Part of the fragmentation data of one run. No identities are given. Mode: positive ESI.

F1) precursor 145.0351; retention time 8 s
56.9652 3
84.9597 100
97.0075 4
102.9702 22
120.9808 8
121.9661 14
122.0191 57

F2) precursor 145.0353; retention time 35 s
56.9652 3
72.0810 6
84.9598 100
97.0075 6
100.1121 3
102.9702 22
120.9807 8
121.9661 9
122.0192 74

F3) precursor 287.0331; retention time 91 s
112.0755 5
210.0435 8
220.0279 10
236.0226 5
238.0385 30
246.0066 5
254.0331 4
256.0492 15
262.0184 6
264.0175 100
265.0200 7
282.0279 98
283.0307 8

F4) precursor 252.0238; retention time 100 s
50.0640 5
59.0059 5
59.0497 6
62.0743 5
84.9597 10
99.9865 7
105.0699 6
190.1231 6
192.1019 7
200.9176 8
206.1173 10
208.0597 6
210.9506 13
218.9297 8
228.9129 9
228.9597 7
232.9283 9
233.0929 11
252.0243 100

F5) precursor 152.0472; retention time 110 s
58.0656 20
59.0734 27
70.9420 5
73.0285 1
79.0541 1
84.9597 4
85.0375 1
88.9525 2
92.9495 2
93.0701 1
100.0243 8
101.0251 1
105.0032 4
111.9685 9
118.0347 4
124.0763 1
128.0192 17
129.0202 5
129.9792 7
130.0167 2
146.0295 2
152.0472 100

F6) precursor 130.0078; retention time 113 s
71.9295 3
77.9988 8
78.9970 3
84.0444 3
84.0809 11
86.0064 3
87.0040 100
88.9525 11
89.9398 3
96.0093 11
97.0075 25
107.9505 4
113.9636 31
120.0235 6
125.9609 5

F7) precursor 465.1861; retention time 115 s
54.0571 5
79.9833 5
126.0898 5
129.9419 5
416.3497 6
447.1752 10
465.1867 100

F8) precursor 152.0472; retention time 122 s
56.9653 1
58.0656 15
59.0734 30
70.9420 7
84.9596 2
86.9925 1
87.0038 1
88.0231 5
88.9521 2
92.9500 2
97.0283 1
100.0244 9
101.0253 2
105.0032 4
111.9684 14
113.9638 1
118.0347 2
128.0193 14
129.0202 4
129.9791 7
130.0168 1
152.0471 100

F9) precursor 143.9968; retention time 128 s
56.9652 6
70.0129 4
79.0180 32
84.9598 100
88.0232 17
102.9702 21
120.0236 7
120.9808 8
121.9661 6
122.0192 20

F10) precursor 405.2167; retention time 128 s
84.0808 30
132.0841 100
405.2169 11

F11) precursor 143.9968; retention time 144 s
56.9652 6
70.0128 8
79.0180 48
84.9598 100
88.0232 22
97.0076 3
102.9702 21
120.0236 7
120.9808 7
121.9661 7
122.0192 22

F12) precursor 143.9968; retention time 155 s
56.9652 11
70.0128 14
79.0180 92
84.9598 100
88.0232 46
97.0076 4
102.9702 21
120.0236 8
120.9807 8
121.9661 11
122.0192 28

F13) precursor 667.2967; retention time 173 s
110.0599 3
122.0599 10
124.0755 21
136.0756 4
140.0705 43
142.0862 100
154.0863 11
164.0706 52
174.0551 18
182.0812 51
204.0654 40
206.0809 19
313.1180 26
323.1597 4
331.1266 5
345.1444 14
661.8527 3

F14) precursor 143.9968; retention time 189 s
56.9652 9
70.0128 18
79.0180 100
84.9598 45
88.0232 47
102.9702 10
120.0236 4
120.9808 4
121.9661 9
122.0192 16

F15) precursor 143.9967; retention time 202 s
56.9652 8
70.0128 16
79.0180 100
84.9597 40
88.0231 46
102.9702 8
120.0235 4
121.9661 10
122.0192 16

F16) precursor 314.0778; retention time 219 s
68.0498 4
92.0494 25
93.0524 4
108.0443 49
109.0477 10
110.0601 4
154.0611 4
155.0690 7
156.0115 10
156.0768 100
157.0148 7
157.0807 20
158.0067 77
158.0816 10
159.0103 9
173.0583 5
220.0181 13
230.0793 4
245.1030 21
246.1059 7
247.1080 6
314.0798 33

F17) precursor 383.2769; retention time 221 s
69.0700 2
70.0657 3
81.0700 3
84.0808 4
97.0649 2
131.0855 2
148.0479 2
174.9700 2
383.2775 100

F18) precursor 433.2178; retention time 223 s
70.0656 5
72.0811 8
81.0336 6
84.0809 12
123.0550 13
128.0708 6
168.0471 7
223.0472 6
249.3021 6
318.7666 7
340.6885 6
396.9371 7
433.2186 100

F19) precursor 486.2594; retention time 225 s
72.0810 4
107.0856 3
140.0681 20
145.0279 14
173.1323 3
177.0546 100
178.0587 4
265.1545 46
441.2023 4

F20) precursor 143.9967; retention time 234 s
56.9652 9
70.0128 18
79.0180 100
84.9597 20
88.0231 45
102.9701 4
121.9660 9
122.0191 9

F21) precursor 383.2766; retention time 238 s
59.0496 3
71.9294 1
74.0714 2
84.0809 2
117.0907 1
225.9965 1
349.3501 2
383.2779 100

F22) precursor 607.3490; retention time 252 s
86.0965 3
124.0758 6
135.0284 4
140.0681 6
164.0706 5
173.9171 4
180.1020 100
181.1063 4
182.0809 6
283.9514 4
303.1696 38
319.8639 4
339.4037 4
357.1815 20
358.1881 50
408.9510 4
607.3486 8

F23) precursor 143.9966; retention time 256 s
56.9652 8
70.0128 18
79.0180 100
84.9597 19
88.0231 42
102.9701 4
121.9660 11
122.0191 8

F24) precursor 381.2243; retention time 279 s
65.9550 3
176.2273 3
191.0297 3
246.8534 3
381.2231 100

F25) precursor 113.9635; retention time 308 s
62.0240 3
71.0294 100
72.9373 16
80.0345 21
90.9477 7
91.0008 4
96.0808 4
100.0244 4

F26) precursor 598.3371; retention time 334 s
146.0602 22
162.0549 100
190.0497 48
208.0604 95
209.0638 4
355.2639 30
356.2642 4

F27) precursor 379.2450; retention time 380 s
71.1046 3
80.0860 3
80.9478 3
90.9766 6
107.9669 6
204.0149 3
304.9411 3
379.2437 100

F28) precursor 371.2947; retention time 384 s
81.0700 97
93.0697 30
95.0856 98
107.0857 69
109.1012 68
119.0857 38
121.1013 75
133.1009 25
135.1168 100
145.1014 23
147.1171 63
149.1321 26
161.1327 67
163.1476 24
175.1479 31
177.1645 24
201.1632 24
211.1473 54
215.1797 25
235.1692 37
249.1845 23
261.1855 66

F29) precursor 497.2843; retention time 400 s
90.9766 100
429.2970 94
430.3015 12

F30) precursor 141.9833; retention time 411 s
56.9652 9
70.0128 17
79.0180 100
88.0232 47

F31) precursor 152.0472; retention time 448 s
58.0655 5
59.0734 7
77.9989 4
78.9992 6
87.0041 36
88.0042 100
89.0019 23
96.0093 5
97.0095 46
98.0072 11
100.0141 13
106.0147 3
111.0202 16
111.9678 3
113.9636 11
115.9639 20
117.9596 4
128.0193 5
131.9745 4
133.9745 11
138.9801 9
152.0470 24

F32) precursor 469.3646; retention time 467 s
80.9480 12
128.9533 15
138.8763 6
140.0686 24
199.8206 6
459.1967 9
469.3649 100

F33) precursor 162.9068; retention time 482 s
90.9765 38
105.0334 100
122.0711 20

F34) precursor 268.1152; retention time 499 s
73.0287 3
87.0440 42
90.9766 100
98.9841 10
101.0597 43
158.9646 24
172.0969 50
186.1126 72
188.0004 4
208.0942 5
268.1156 22

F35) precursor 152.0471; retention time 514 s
59.0733 4
78.9990 5
87.0041 12
88.0042 100
89.0019 21
97.0095 61
98.0073 14
100.0143 14
106.0148 3
109.0191 4
111.0202 24
112.0181 5
113.9638 4
115.9640 22
116.9719 3
117.9594 4
133.9746 13
138.9799 9
152.0471 13

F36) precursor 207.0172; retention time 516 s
73.0651 4
80.9480 48
83.0605 19
84.9597 39
102.9704 5
115.9640 98
116.0526 4
124.0869 25
133.9747 32
143.9967 16
148.0871 30
149.0602 3
165.1134 100
165.9901 3
166.0976 19
184.0014 14
200.9691 4

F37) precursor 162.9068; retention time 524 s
57.9296 37
87.0442 41
90.9764 63
105.0333 100
122.0711 62
143.1330 54
162.9073 50

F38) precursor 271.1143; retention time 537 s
56.9995 3
66.0313 3
90.9765 5
124.0872 4
131.9238 4
135.0029 16
162.9981 5
184.8888 74
185.8891 5
186.8878 5
271.1150 100

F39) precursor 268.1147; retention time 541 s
87.0440 29
90.9766 100
101.0597 39
158.9639 26
172.0968 33
186.1123 58
200.8624 4
268.1151 13

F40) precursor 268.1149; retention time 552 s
87.0440 19
90.9766 100
101.0597 31
158.9641 26
172.0969 30
186.1125 47
200.8623 6
268.1151 9

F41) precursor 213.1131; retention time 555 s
60.0449 2
88.0758 5
89.0599 2
145.0428 2
149.9402 3
197.1100 2
213.1131 100

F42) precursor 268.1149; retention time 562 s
87.0442 16
90.9766 100
101.0597 25
158.9640 24
172.0968 25
186.1125 44
268.1153 9

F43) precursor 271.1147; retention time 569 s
90.9765 5
135.0027 22
162.9977 21
184.8888 34
271.1143 100

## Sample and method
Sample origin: Mus musculus
MS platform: Q Exactive
Preparation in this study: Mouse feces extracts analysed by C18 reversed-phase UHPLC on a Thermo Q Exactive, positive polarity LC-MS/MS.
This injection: medium: normal chow diet; genotype: Fpr1 knockout; material: feces
Data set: SEED - Fpr1
